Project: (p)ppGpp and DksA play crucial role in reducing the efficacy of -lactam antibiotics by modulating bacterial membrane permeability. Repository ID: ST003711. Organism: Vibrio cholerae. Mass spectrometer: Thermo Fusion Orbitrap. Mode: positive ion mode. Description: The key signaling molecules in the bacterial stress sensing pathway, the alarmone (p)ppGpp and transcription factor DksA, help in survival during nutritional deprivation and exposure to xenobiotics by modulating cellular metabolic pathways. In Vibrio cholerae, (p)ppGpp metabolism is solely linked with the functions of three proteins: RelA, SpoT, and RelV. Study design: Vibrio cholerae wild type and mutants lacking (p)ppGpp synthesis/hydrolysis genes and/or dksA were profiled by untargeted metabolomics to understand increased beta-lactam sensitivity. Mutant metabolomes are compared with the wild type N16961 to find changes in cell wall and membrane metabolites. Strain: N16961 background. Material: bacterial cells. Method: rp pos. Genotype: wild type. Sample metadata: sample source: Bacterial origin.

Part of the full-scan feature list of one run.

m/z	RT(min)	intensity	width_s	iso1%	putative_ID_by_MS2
597.678	4.38	5.4e5	7	46
262.092	4.38	2.1e5	5	-
608.669	4.38	1.5e5	9	48
284.074	4.38	8.9e4	5	-
321.166	4.38	7.8e4	7	-	C13H25N2O7+
624.637	4.38	7.7e4	7	40
276.108	4.41	1.6e6	7	12	C11H18NO7+
298.090	4.41	8.6e5	7	13	C11H17NNaO7+
318.166	4.41	2.3e5	7	-	C13H24N3O6+
437.177	4.41	7.2e4	7	-
384.734	4.50	1.6e5	7	-
348.177	4.50	7.6e4	7	-
479.187	4.53	2.9e5	5	-
501.169	4.53	1.0e5	5	-
166.086	4.59	4.3e6	7	10	C9H12NO2+
120.081	4.59	6.8e5	7	-	C8H10N+
162.991	4.62	6.9e4	18	-
163.977	4.67	3.5e5	138	4
132.958	4.67	2.9e5	140	-
116.986	4.67	2.6e5	60	-
84.960	4.67	1.4e5	289	-
362.192	4.67	1.0e5	7	-
648.272	4.73	4.1e5	5	-
255.059	4.85	4.5e5	20	9
233.077	4.85	2.0e5	20	9
250.103	4.85	1.2e5	20	8
215.066	4.85	9.4e4	20	-	C8H11N2O5+
187.071	4.85	5.6e4	21	-
261.145	4.88	7.4e4	12	-
260.161	4.88	6.9e4	11	-
220.118	4.91	4.7e5	7	-	pantothenic acid, C9H17NO5 [M+H]+
302.196	4.91	3.7e5	7	-
242.100	4.91	2.7e5	5	-
209.042	4.94	7.2e5	7	-
169.050	4.94	5.4e5	7	-
233.150	5.03	1.2e5	5	-
162.991	5.03	7.1e4	36	-
326.110	5.09	4.9e6	7	13
348.092	5.09	4.6e5	7	-
152.057	5.09	2.1e5	7	-
311.099	5.15	2.1e6	7	13	C12H15N4O6+
333.081	5.15	5.0e5	7	-	C12H14N4NaO6+
137.046	5.15	1.9e5	7	-
719.309	5.18	1.1e6	5	33
534.277	5.18	4.0e5	7	-	C22H40N5O10+
741.292	5.18	9.8e4	5	-
379.132	5.18	7.7e4	7	-
231.170	5.21	1.1e5	5	-
116.986	5.24	2.9e5	41	-
199.169	5.24	2.8e5	298	-	C12H23O2+
229.155	5.30	2.1e5	9	13
134.997	5.30	1.2e5	103	-
403.128	5.39	5.6e4	257	-
298.097	5.42	7.9e5	5	11	5'-methylthioadenosine, C11H15N5O3S [M+H]+
293.191	5.47	1.2e5	5	-
227.175	5.53	5.1e5	7	-	C12H23N2O2+
116.986	5.53	3.2e5	9	-
249.157	5.53	2.5e5	7	-
261.131	5.53	5.4e4	9	-
205.097	5.56	8.9e5	7	12	Tryptophan, C11H12N2O2 [M+H]+
139.112	5.56	4.1e5	298	-	C9H15O+
188.071	5.56	2.9e5	7	11
149.003	5.56	2.1e5	154	-
164.984	5.56	1.0e5	105	-
162.991	5.62	7.7e4	25	-
362.192	5.68	6.3e4	7	-	C15H28N3O7+
174.022	5.71	8.1e4	14	-
153.127	5.74	3.9e5	105	-
81.070	5.80	2.1e5	106	-
150.969	5.80	1.3e5	252	-
371.217	5.83	6.3e5	5	60
343.708	5.83	1.5e5	7	27
556.322	5.83	1.4e5	5	63
300.192	5.86	7.0e4	9	-
231.170	5.89	2.5e5	5	-	C11H23N2O3+
185.081	5.89	8.7e4	12	-	C9H13O4+
163.977	5.92	3.2e5	106	-
130.159	5.92	8.1e4	9	-
137.133	6.01	8.4e5	106	-
149.003	6.04	2.2e5	177	-
185.081	6.07	2.0e5	12	10	C9H13O4+
207.063	6.07	1.1e5	16	10	C9H12NaO4+
786.164	6.07	8.1e4	7	-
346.197	6.09	1.1e6	7	16
125.039	6.15	7.0e4	308	-
665.318	6.51	7.6e4	12	-
344.228	6.60	7.0e4	7	-	C14H30O8 [M+NH4]+
348.213	6.66	1.6e5	7	51
377.224	6.69	1.0e5	7	55
414.897	6.71	4.9e5	7	62
621.842	6.71	7.5e4	7	-
245.186	6.77	3.1e5	7	15
359.229	6.98	1.7e5	7	-	C16H31N4O5+
388.254	6.98	7.6e4	5	-
238.099	7.01	6.4e4	7	-
114.092	7.07	6.3e5	106	-	C6H12NO+
116.986	7.07	3.9e5	106	-
132.958	7.07	3.2e5	106	-
84.960	7.07	1.6e5	106	-
133.035	7.07	1.6e5	168	4
